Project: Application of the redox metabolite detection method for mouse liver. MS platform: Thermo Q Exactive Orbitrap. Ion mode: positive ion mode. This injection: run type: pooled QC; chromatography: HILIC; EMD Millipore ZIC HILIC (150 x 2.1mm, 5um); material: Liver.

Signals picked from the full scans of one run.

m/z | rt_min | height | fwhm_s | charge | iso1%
174.112 | 11.32 | 2.3e4 | 13 | - | -
582.061 | 11.36 | 7.9e4 | 28 | - | -
182.084 | 11.36 | 4.7e4 | 28 | - | -
181.122 | 11.36 | 2.8e4 | 13 | - | -
314.147 | 11.36 | 2.8e4 | 57 | - | -
173.021 | 11.36 | 2.5e4 | 15 | - | -
746.097 | 11.40 | 1.3e5 | 18 | 1 | 22
655.170 | 11.40 | 1.3e5 | 15 | 1 | 31
689.210 | 11.40 | 8.1e4 | 20 | - | -
667.083 | 11.40 | 4.3e4 | 18 | - | -
450.019 | 11.40 | 3.1e4 | 24 | - | -
118.069 | 11.40 | 2.9e4 | 9 | - | -
760.219 | 11.40 | 2.9e4 | 20 | - | -
244.191 | 11.40 | 2.3e4 | 9 | - | -
537.099 | 11.43 | 6.3e4 | 13 | - | -
684.255 | 11.43 | 5.5e4 | 26 | - | -
124.059 | 11.43 | 4.8e4 | 57 | - | -
157.134 | 11.43 | 3.4e4 | 46 | - | -
211.169 | 11.43 | 3.2e4 | 33 | - | -
72.081 | 11.43 | 2.2e4 | 9 | - | -
217.950 | 11.47 | 6.3e4 | 50 | - | -
202.922 | 11.47 | 4.6e4 | 24 | - | -
214.180 | 11.47 | 3.7e4 | 18 | - | -
233.124 | 11.47 | 3.2e4 | 11 | - | -
493.350 | 11.47 | 2.3e4 | 11 | - | -
164.930 | 11.51 | 1.4e5 | 26 | - | -
192.050 | 11.51 | 1.1e5 | 15 | - | -
270.064 | 11.51 | 5.5e4 | 20 | - | -
363.924 | 11.51 | 4.0e4 | 20 | - | -
229.235 | 11.51 | 3.8e4 | 103 | - | -
200.165 | 11.51 | 3.8e4 | 13 | - | -
144.928 | 11.51 | 3.6e4 | 24 | - | -
241.155 | 11.51 | 3.2e4 | 28 | - | -
278.269 | 11.51 | 3.2e4 | 68 | - | -
243.074 | 11.51 | 3.1e4 | 9 | - | -
690.213 | 11.51 | 2.8e4 | 13 | - | -
128.071 | 11.51 | 2.8e4 | 28 | - | -
96.957 | 11.51 | 2.8e4 | 24 | - | -
186.912 | 11.51 | 2.7e4 | 11 | - | -
155.118 | 11.51 | 2.6e4 | 24 | - | -
327.253 | 11.51 | 2.5e4 | 11 | - | -
109.101 | 11.51 | 2.5e4 | 39 | - | -
221.138 | 11.51 | 2.4e4 | 20 | - | -
238.898 | 11.51 | 2.4e4 | 9 | - | -
135.081 | 11.51 | 2.4e4 | 20 | - | -
180.904 | 11.51 | 2.2e4 | 11 | - | -
311.102 | 11.54 | 1.2e5 | 15 | - | -
262.907 | 11.54 | 6.0e4 | 22 | - | -
220.925 | 11.54 | 5.5e4 | 22 | - | -
162.929 | 11.54 | 4.1e4 | 22 | - | -
437.345 | 11.54 | 3.0e4 | 15 | - | -
358.980 | 11.54 | 2.9e4 | 22 | - | -
292.114 | 11.54 | 2.6e4 | 9 | - | -
573.491 | 11.54 | 2.3e4 | 9 | - | -
213.185 | 11.54 | 2.2e4 | 15 | - | -
645.131 | 11.58 | 4.7e4 | 18 | - | -
143.107 | 11.58 | 4.1e4 | 123 | - | -
239.932 | 11.58 | 3.7e4 | 18 | - | -
173.165 | 11.58 | 3.5e4 | 31 | - | -
357.283 | 11.58 | 3.3e4 | 48 | - | -
126.055 | 11.58 | 2.8e4 | 20 | - | -
184.181 | 11.58 | 2.8e4 | 28 | - | -
195.138 | 11.58 | 2.3e4 | 9 | - | -
139.018 | 11.62 | 1.8e5 | 24 | - | -
262.139 | 11.62 | 4.2e4 | 20 | - | -
685.203 | 11.62 | 4.2e4 | 46 | - | -
136.950 | 11.62 | 4.2e4 | 22 | - | -
448.290 | 11.62 | 4.1e4 | 37 | - | -
372.066 | 11.62 | 3.9e4 | 31 | - | -
180.045 | 11.62 | 3.9e4 | 35 | - | -
759.221 | 11.62 | 3.4e4 | 44 | - | -
240.142 | 11.62 | 3.4e4 | 18 | - | -
261.121 | 11.62 | 3.2e4 | 28 | - | -
185.154 | 11.62 | 3.1e4 | 11 | - | -
125.038 | 11.62 | 3.1e4 | 18 | - | -
251.047 | 11.62 | 3.0e4 | 22 | - | -
465.376 | 11.62 | 2.8e4 | 24 | - | -
296.985 | 11.62 | 2.8e4 | 13 | - | -
220.178 | 11.62 | 2.7e4 | 20 | - | -
74.060 | 11.62 | 2.7e4 | 26 | - | -
191.128 | 11.62 | 2.5e4 | 28 | - | -
580.322 | 11.62 | 2.5e4 | 9 | - | -
336.311 | 11.62 | 2.5e4 | 11 | - | -
131.086 | 11.62 | 2.4e4 | 13 | - | -
156.949 | 11.65 | 4.5e4 | 11 | - | -
182.190 | 11.65 | 3.9e4 | 118 | - | -
123.080 | 11.65 | 2.6e4 | 28 | - | -
417.040 | 11.65 | 2.5e4 | 9 | - | -
122.071 | 11.69 | 7.2e4 | 39 | - | -
290.146 | 11.69 | 4.7e4 | 18 | - | -
131.162 | 11.69 | 4.4e4 | 114 | - | -
445.120 | 11.69 | 2.9e4 | 26 | - | -
148.025 | 11.69 | 2.5e4 | 26 | - | -
405.300 | 11.69 | 2.4e4 | 22 | - | -
374.063 | 11.73 | 3.6e4 | 68 | - | -
124.039 | 11.73 | 3.4e4 | 94 | - | -
220.182 | 11.73 | 3.0e4 | 24 | - | -
159.065 | 11.73 | 2.8e4 | 24 | - | -
198.001 | 11.73 | 2.5e4 | 22 | - | -
242.642 | 11.76 | 1.8e5 | 20 | 2 | 34
